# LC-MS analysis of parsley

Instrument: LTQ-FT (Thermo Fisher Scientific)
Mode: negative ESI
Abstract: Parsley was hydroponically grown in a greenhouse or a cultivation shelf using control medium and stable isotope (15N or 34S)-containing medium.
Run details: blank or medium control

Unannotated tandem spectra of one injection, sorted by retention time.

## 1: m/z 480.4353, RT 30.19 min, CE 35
strong (>30%): 433.915 435.115 436.917 442.059 458.350 461.978 471.811
medium (5-30%): 281.111 344.423 362.062 374.993 407.987 436.040 456.901

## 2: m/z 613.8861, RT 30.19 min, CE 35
strong (>30%): 567.886 582.026 601.303
medium (5-30%): 530.759 559.175 569.979 581.410 583.475

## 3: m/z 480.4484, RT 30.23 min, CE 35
strong (>30%): 179.967 383.961 391.263 434.866 436.928 440.124 444.966 457.006 460.898
medium (5-30%): 392.195 399.937 412.336 433.961

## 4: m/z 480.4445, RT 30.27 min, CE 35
strong (>30%): 392.844 434.019
medium (5-30%): 189.885 304.907 332.119 384.162 407.018 452.972 454.652 457.822 462.326 471.010 472.034

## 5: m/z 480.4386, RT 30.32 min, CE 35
strong (>30%): 434.004 442.738 458.727 462.914 470.859
medium (5-30%): 169.005 243.835 358.192 376.016 390.258 392.892 405.002 408.239 413.046 435.944 453.815 461.532 469.761

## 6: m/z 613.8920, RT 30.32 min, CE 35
strong (>30%): 595.461
medium (5-30%): 551.205 567.779 591.306 604.363

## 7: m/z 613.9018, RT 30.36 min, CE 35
strong (>30%): 418.832 541.005 595.433 604.267 605.473
medium (5-30%): 523.391 545.436 548.690 567.731 585.756

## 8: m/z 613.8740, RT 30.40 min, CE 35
strong (>30%): 567.386 568.004 571.184 577.922
medium (5-30%): 541.737 559.837 569.745 580.856 594.129 595.757

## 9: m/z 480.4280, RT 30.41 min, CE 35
strong (>30%): 394.908 433.855 436.963 463.190
medium (5-30%): 307.291 321.088 374.281 411.941 416.701 434.917 436.155

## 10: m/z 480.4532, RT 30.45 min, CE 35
strong (>30%): 257.285 388.168 389.948 422.818 426.466 436.985 456.973 461.887 465.027
medium (5-30%): 411.818 412.931 471.314

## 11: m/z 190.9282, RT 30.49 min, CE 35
strong (>30%): 146.927
medium (5-30%): 173.107

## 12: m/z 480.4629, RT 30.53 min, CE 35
strong (>30%): 434.151 437.746 460.042 462.126 471.954
medium (5-30%): 281.351 390.118 392.141 435.026 443.841 457.955

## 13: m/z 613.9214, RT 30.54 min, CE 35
strong (>30%): 567.601 595.445 605.466
medium (5-30%): 541.917

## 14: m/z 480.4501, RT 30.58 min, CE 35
strong (>30%): 203.945 392.206 435.958 449.691 457.727 462.080 471.699
medium (5-30%): 355.055 393.037 396.149 406.749 422.220 436.958 440.988 462.833 469.682 470.881

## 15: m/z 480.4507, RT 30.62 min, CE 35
strong (>30%): 406.003 418.367 433.922 453.491 458.759 463.007 463.990
medium (5-30%): 461.753

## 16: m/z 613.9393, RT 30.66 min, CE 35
strong (>30%): 567.240 567.852 591.283 595.853
medium (5-30%): 507.388 525.562 585.817

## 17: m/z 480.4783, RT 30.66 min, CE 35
strong (>30%): 461.432 471.567
medium (5-30%): 406.062 411.980 434.052 436.012 442.848 444.030 462.815

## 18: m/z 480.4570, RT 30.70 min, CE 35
strong (>30%): 365.833 390.877 393.864 407.051 414.943 434.023 435.391 461.408 462.108 462.870 472.112
medium (5-30%): 229.969 401.348 411.100 436.951

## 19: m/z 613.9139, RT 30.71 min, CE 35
strong (>30%): 282.246 523.521 548.868 567.909 570.558 575.033 586.808 596.182
medium (5-30%): 552.077 567.305 568.702 604.272

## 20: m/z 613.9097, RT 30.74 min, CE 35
strong (>30%): 525.383 560.411 567.475 581.021 595.732
medium (5-30%): 526.162 546.158

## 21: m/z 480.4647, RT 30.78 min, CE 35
strong (>30%): 463.390 471.902
medium (5-30%): 292.810 353.805 373.303 400.903 434.014 434.816 449.814 451.553

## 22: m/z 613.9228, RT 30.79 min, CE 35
strong (>30%): 523.403 539.570 562.717 591.414 594.253 596.815

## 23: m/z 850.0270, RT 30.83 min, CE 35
strong (>30%): 781.599 787.875 807.014 829.604 831.578

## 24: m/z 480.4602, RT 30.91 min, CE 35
strong (>30%): 297.929 436.207 453.457 461.876 470.689
medium (5-30%): 288.027 331.250 400.420 436.858 452.659 457.980 464.829

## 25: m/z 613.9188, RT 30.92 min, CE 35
strong (>30%): 523.795 556.297 567.980 590.357 595.834
medium (5-30%): 529.751 545.357 580.383 591.681 596.518 598.101 603.106

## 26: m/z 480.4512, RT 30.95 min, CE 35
strong (>30%): 223.779 395.742 412.887 417.428 418.992 434.903 440.324 448.164 451.952 461.467
medium (5-30%): 323.245 348.901 350.388 381.063 434.044 437.073 452.894 457.221

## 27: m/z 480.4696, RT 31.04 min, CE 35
strong (>30%): 365.001 419.258 433.810 434.865 455.945 461.889 465.019
medium (5-30%): 280.890 395.112 405.659 406.993 417.984 437.379 462.761 471.168

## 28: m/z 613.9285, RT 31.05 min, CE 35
strong (>30%): 571.433 595.900 605.310
medium (5-30%): 540.948 545.892 546.961 570.247 594.231 599.979

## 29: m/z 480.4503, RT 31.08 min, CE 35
strong (>30%): 434.059 435.451 457.250 461.747
medium (5-30%): 387.276 392.973 402.959 412.074 413.221 444.291 457.876 462.982 475.826
weak (<5%): 357.133

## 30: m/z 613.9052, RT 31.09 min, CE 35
strong (>30%): 567.885 569.991
medium (5-30%): 464.363 499.686 525.621 532.421 542.264 545.922 549.656 587.713 591.295 595.550 596.477 604.321

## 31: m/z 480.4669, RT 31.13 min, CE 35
strong (>30%): 395.974 419.266 434.035 462.026 462.924
medium (5-30%): 218.126 335.222 381.774 383.108 388.356 392.883 442.855 449.937 454.833 471.948

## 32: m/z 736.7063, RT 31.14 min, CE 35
strong (>30%): 661.992 667.183 669.895 674.476 690.737 693.311 696.958 708.190 718.359
medium (5-30%): 635.739 676.734

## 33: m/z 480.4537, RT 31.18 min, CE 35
strong (>30%): 396.863 434.123 434.959 437.444 438.279 470.939 471.986
medium (5-30%): 335.044 390.750 418.676 422.165 422.808 436.189 456.429 461.860 462.776

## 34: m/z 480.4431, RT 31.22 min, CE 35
strong (>30%): 394.038 435.880 457.811 462.045 471.066
medium (5-30%): 228.099 336.111 359.853 392.196 393.369 433.872 434.881 447.895 449.191 471.980 473.111

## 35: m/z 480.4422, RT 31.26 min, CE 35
strong (>30%): 334.846 405.388 433.879 435.867 457.394 462.745
medium (5-30%): 390.904 407.044 443.394 464.517 470.858

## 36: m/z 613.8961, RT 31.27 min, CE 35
strong (>30%): 494.109 525.631 529.003 549.949 570.612 596.244 604.164
medium (5-30%): 569.312

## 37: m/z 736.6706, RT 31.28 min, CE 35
strong (>30%): 374.910 648.688 662.213 668.506 674.994 709.395 713.690 727.081
medium (5-30%): 461.017 667.556 690.445

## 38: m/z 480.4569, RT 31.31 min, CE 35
strong (>30%): 443.916 449.450 461.813 462.918 471.259
medium (5-30%): 293.217 325.354 378.816 388.663 396.928 411.473 433.822 436.070 437.509

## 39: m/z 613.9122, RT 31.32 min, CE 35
strong (>30%): 567.550 595.998
medium (5-30%): 401.365 502.818 569.340 574.263 575.900 590.544 592.130 593.758

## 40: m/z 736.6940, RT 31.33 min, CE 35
strong (>30%): 692.415 718.231 718.965
medium (5-30%): 567.736 670.211

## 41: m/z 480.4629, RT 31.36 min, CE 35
strong (>30%): 434.769 436.833 461.837 463.998
medium (5-30%): 412.942 434.021 456.906 464.996 471.827

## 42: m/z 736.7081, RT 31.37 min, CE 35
strong (>30%): 691.971 713.103 718.691 721.923

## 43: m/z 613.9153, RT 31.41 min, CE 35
strong (>30%): 491.420 569.386 570.808 574.179 580.515 582.647 590.705 591.495 596.360
medium (5-30%): 594.112

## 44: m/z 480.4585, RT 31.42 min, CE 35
strong (>30%): 158.983 418.891 433.856 435.123 437.091 450.225 457.839 462.966 471.467
medium (5-30%): 175.093 244.189 392.236 452.234 461.997

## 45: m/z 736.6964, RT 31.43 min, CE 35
strong (>30%): 576.176 646.758 661.838 670.289 686.962 692.685 714.747 718.437 720.405
medium (5-30%): 693.736 728.064

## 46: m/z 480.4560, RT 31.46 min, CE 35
strong (>30%): 411.944 419.191 435.811 449.798 456.761 462.670
medium (5-30%): 164.797 211.132 374.653 379.115 424.841 433.957 461.506 463.347

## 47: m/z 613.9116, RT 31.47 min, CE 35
strong (>30%): 486.105 557.738 567.904 570.403 583.072 590.211 595.368
medium (5-30%): 357.019

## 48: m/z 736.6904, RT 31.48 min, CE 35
strong (>30%): 608.510 648.494 704.608
medium (5-30%): 366.112 500.344 559.973 695.022 713.969 718.539 722.370

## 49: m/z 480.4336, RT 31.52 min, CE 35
strong (>30%): 440.114 462.072 462.707 471.094
medium (5-30%): 347.246 422.868 434.457 449.732 451.985 463.344

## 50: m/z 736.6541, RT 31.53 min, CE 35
strong (>30%): 625.713 673.294 690.408 712.034 713.842 719.279
medium (5-30%): 668.378 716.804 727.856

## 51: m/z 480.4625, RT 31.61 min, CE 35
strong (>30%): 433.939 436.153 442.876 449.948 452.694 461.982 462.841
medium (5-30%): 392.050 434.987 436.780

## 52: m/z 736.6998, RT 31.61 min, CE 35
strong (>30%): 616.739 658.779 676.245 681.083 691.939 700.417 727.271
medium (5-30%): 693.041

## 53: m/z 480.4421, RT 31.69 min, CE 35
strong (>30%): 390.991 417.074 434.023 434.900 436.808 461.858 462.781 470.764 472.334
medium (5-30%): 345.426 389.737 393.974 460.759

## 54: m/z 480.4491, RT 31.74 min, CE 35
strong (>30%): 361.102 434.361 435.147 437.187 444.074 461.942 471.067
medium (5-30%): 150.037 350.748 383.807 393.000 411.889 436.423 453.330 461.245 463.089

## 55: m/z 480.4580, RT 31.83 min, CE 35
strong (>30%): 300.275 392.932 434.163 436.813 442.921 449.799 462.829
medium (5-30%): 168.981 172.007 292.206 377.011 406.950 460.796

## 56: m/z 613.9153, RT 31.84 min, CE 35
strong (>30%): 405.216 552.042 575.892 581.883 595.582 596.525
medium (5-30%): 545.460 567.328 611.042

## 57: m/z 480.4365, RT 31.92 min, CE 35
strong (>30%): 284.783 433.865 443.830 462.702
medium (5-30%): 347.811 435.181 441.658 460.889 471.078

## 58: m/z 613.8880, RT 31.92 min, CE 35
strong (>30%): 577.866
medium (5-30%): 551.806 567.353 584.066 590.144 591.369

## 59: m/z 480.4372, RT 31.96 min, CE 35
strong (>30%): 349.192 391.907 439.049 461.977 471.810
medium (5-30%): 344.113 411.968 436.126 436.877

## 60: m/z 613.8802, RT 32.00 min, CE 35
strong (>30%): 569.314 576.184 591.290 594.692 596.118 600.283 605.757
medium (5-30%): 497.858 567.692 595.418 597.382
